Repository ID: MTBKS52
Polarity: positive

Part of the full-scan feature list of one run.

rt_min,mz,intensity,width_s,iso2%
16.90,686.653,4.0e1,7,-
16.90,722.749,2.0e1,3,-
16.90,729.707,1.5e1,4,-
16.90,124.092,1.2e1,5,-
16.90,407.344,1.2e1,3,-
16.91,642.595,4.0e1,6,-
16.91,385.304,3.9e1,17,-
16.91,657.602,3.1e1,4,-
16.91,575.528,2.9e1,4,-
16.91,570.487,2.5e1,6,-
16.91,751.537,2.3e1,7,-
16.92,537.514,3.6e1,16,-
16.92,665.673,3.3e1,3,-
16.92,627.554,2.7e1,4,-
16.92,584.619,2.2e1,8,-
16.93,674.662,4.8e1,10,-
16.93,690.686,4.7e1,17,-
16.93,508.486,2.3e1,5,-
16.93,703.700,2.1e1,4,-
16.93,773.696,1.6e1,4,-
16.93,781.647,1.3e1,3,-
16.94,562.529,3.9e1,4,-
16.94,357.265,3.8e1,3,-
16.94,341.272,2.7e1,7,-
16.94,655.607,2.5e1,4,-
16.94,718.747,2.1e1,4,-
16.94,484.397,1.9e1,5,-
16.94,359.239,1.4e1,6,-
16.94,461.385,1.4e1,4,-
16.95,579.566,5.0e1,6,-
16.95,619.587,4.5e1,5,-
16.95,663.654,4.2e1,11,-
16.95,671.610,3.1e1,8,-
16.95,665.469,1.2e1,6,-
16.95,538.538,4.9e1,3,-
16.95,664.671,4.9e1,5,-
16.95,656.606,3.4e1,14,-
16.95,710.664,2.6e1,4,-
16.95,765.503,2.5e1,4,-
16.95,484.498,1.5e1,6,-
16.95,149.939,9.1e0,5,-
16.96,704.695,3.9e1,7,-
16.96,585.515,3.6e1,4,-
16.96,673.640,3.1e1,5,-
16.96,611.638,2.9e1,7,-
16.97,552.556,4.8e1,3,-
16.97,607.594,4.7e1,6,-
16.97,649.637,4.5e1,4,-
16.97,645.611,3.7e1,10,-
16.97,641.592,3.5e1,5,-
16.97,663.476,3.1e1,5,-
16.97,510.500,2.6e1,3,-
16.97,653.577,2.2e1,4,-
16.97,465.417,1.2e1,2,-
16.98,616.584,4.2e1,4,-
16.98,535.505,2.5e1,4,-
16.98,492.456,1.5e1,7,-
16.98,729.698,1.2e1,5,-
17.00,445.326,2.9e1,3,-
17.00,103.959,2.8e1,11,-
17.00,528.545,1.5e1,5,-
17.01,303.311,3.1e1,4,-
17.01,711.660,2.8e1,8,-
17.01,473.356,2.5e1,4,-
17.01,452.410,2.1e1,9,-
17.01,441.310,1.5e1,3,-
17.01,667.615,3.4e1,3,-
17.01,374.311,3.0e1,3,-
17.01,643.598,2.6e1,3,-
17.01,641.581,2.2e1,4,-
17.01,249.180,2.2e1,3,-
17.01,531.395,2.1e1,7,-
17.01,221.181,1.5e1,3,-
17.02,697.661,4.9e1,7,-
17.02,707.719,1.7e1,4,-
17.02,335.297,1.1e1,5,-
17.03,554.574,4.5e1,7,-
17.03,677.488,2.4e1,13,-
17.03,526.447,2.4e1,5,-
17.03,619.439,2.3e1,5,-
17.03,556.470,2.1e1,4,-
17.04,529.443,2.0e1,4,-
17.04,112.091,1.9e1,8,-
17.04,775.586,1.0e1,4,-
17.05,933.534,4.8e1,8,-
17.05,613.537,4.1e1,4,-
17.05,656.618,3.5e1,6,-
17.05,714.678,3.4e1,4,-
17.05,534.507,3.2e1,22,-
17.05,750.534,3.1e1,6,-
17.05,273.180,2.1e1,3,-
17.05,768.715,1.6e1,3,-
17.05,147.936,1.4e1,4,-
17.06,688.678,4.6e1,5,-
17.06,631.608,3.6e1,4,-
17.06,429.323,3.3e1,3,-
17.06,584.594,3.1e1,5,-
17.06,894.505,2.0e1,6,-
17.06,493.456,2.0e1,4,-
17.06,366.331,1.9e1,3,-
17.06,149.029,1.8e1,14,-
17.06,603.558,4.9e1,4,-
17.06,612.620,4.1e1,4,-
17.06,700.679,3.5e1,5,-
17.06,313.245,3.2e1,7,-
17.06,509.483,2.8e1,8,-
17.06,517.442,2.4e1,4,-
17.06,331.209,1.8e1,4,-
17.06,111.020,1.6e1,16,-
17.06,854.484,1.2e1,5,-
17.07,603.565,4.7e1,17,-
17.07,539.539,4.3e1,4,-
17.07,599.539,4.1e1,4,-
17.07,574.541,4.1e1,11,-
17.07,510.512,3.1e1,4,-
17.07,748.736,2.9e1,10,-
17.07,498.507,2.4e1,7,-
17.07,518.472,1.6e1,5,-
17.07,791.588,1.6e1,3,-
17.08,575.535,4.5e1,13,-
17.08,563.533,3.9e1,6,-
17.08,600.537,3.7e1,10,-
17.08,893.497,3.3e1,5,-
17.08,521.488,2.8e1,16,-
17.08,738.709,2.6e1,7,-
17.08,507.477,1.8e1,4,-
17.08,394.349,1.5e1,4,-
17.09,579.567,5.1e1,6,-
17.09,684.640,5.1e1,12,-
17.09,549.521,4.2e1,6,-
17.09,704.697,4.1e1,7,-
17.09,597.621,3.2e1,8,-
17.09,532.491,3.0e1,3,-
17.09,853.467,2.7e1,7,-
17.09,542.579,1.9e1,6,-
17.10,615.559,5.3e1,8,-
17.10,577.552,4.9e1,18,-
17.10,718.696,4.8e1,5,-
17.10,560.523,4.5e1,14,-
17.10,565.546,4.5e1,6,-
17.10,551.536,4.5e1,18,-
17.10,696.654,3.9e1,6,-
17.10,520.485,3.4e1,6,-
17.11,682.666,4.8e1,6,-
17.11,574.535,4.4e1,6,-
17.11,670.616,4.4e1,5,-
17.11,711.668,3.1e1,5,-
17.11,511.501,2.4e1,5,-
17.11,733.720,2.3e1,4,-
17.11,129.993,2.0e1,10,-
17.11,136.025,1.6e1,7,-
17.12,540.555,4.9e1,17,-
17.12,588.559,4.9e1,3,-
17.12,724.694,4.3e1,4,-
17.12,613.543,4.0e1,5,-
17.12,758.713,3.1e1,6,-
17.12,399.312,2.7e1,7,-
17.12,149.026,2.1e1,5,-
17.12,261.141,2.0e1,4,-
17.12,482.486,1.7e1,3,-
17.12,357.268,4.9e1,40,-
17.12,601.549,4.9e1,11,-
17.12,524.521,4.8e1,11,-
17.12,560.511,3.8e1,5,-
17.13,413.274,4.4e1,5,-
17.13,570.590,3.6e1,8,-
17.13,532.478,3.1e1,4,-
17.13,429.321,3.0e1,3,-
17.13,112.088,2.4e1,4,-
17.13,473.362,2.4e1,5,-
17.13,543.462,2.3e1,4,-
17.13,505.453,2.2e1,8,-
17.13,528.552,1.8e1,6,-
17.13,498.397,1.7e1,6,-
17.13,124.093,1.1e1,3,-
17.14,640.596,4.6e1,4,-
17.14,567.570,4.1e1,10,-
17.14,699.624,3.7e1,5,-
17.14,508.493,3.5e1,10,-
17.14,559.494,2.8e1,6,-
17.14,759.679,2.1e1,4,-
17.14,541.568,2.1e1,5,-
17.14,544.485,1.9e1,4,-
17.14,790.608,1.8e1,6,-
17.14,515.432,1.3e1,4,-
17.15,686.668,3.5e1,6,-
17.15,523.497,3.3e1,9,-
17.15,545.495,2.7e1,3,-
17.15,525.526,2.5e1,4,-
17.15,772.757,1.7e1,5,-
17.16,587.537,3.8e1,7,-
17.16,736.719,3.6e1,5,-
17.16,954.629,3.0e1,5,-
17.16,746.559,2.3e1,4,-
17.16,766.721,2.2e1,8,-
17.17,686.651,5.2e1,5,-
17.17,661.643,5.0e1,13,-
17.17,844.660,3.5e1,6,-
17.17,710.689,3.4e1,5,-
17.17,703.695,2.9e1,4,-
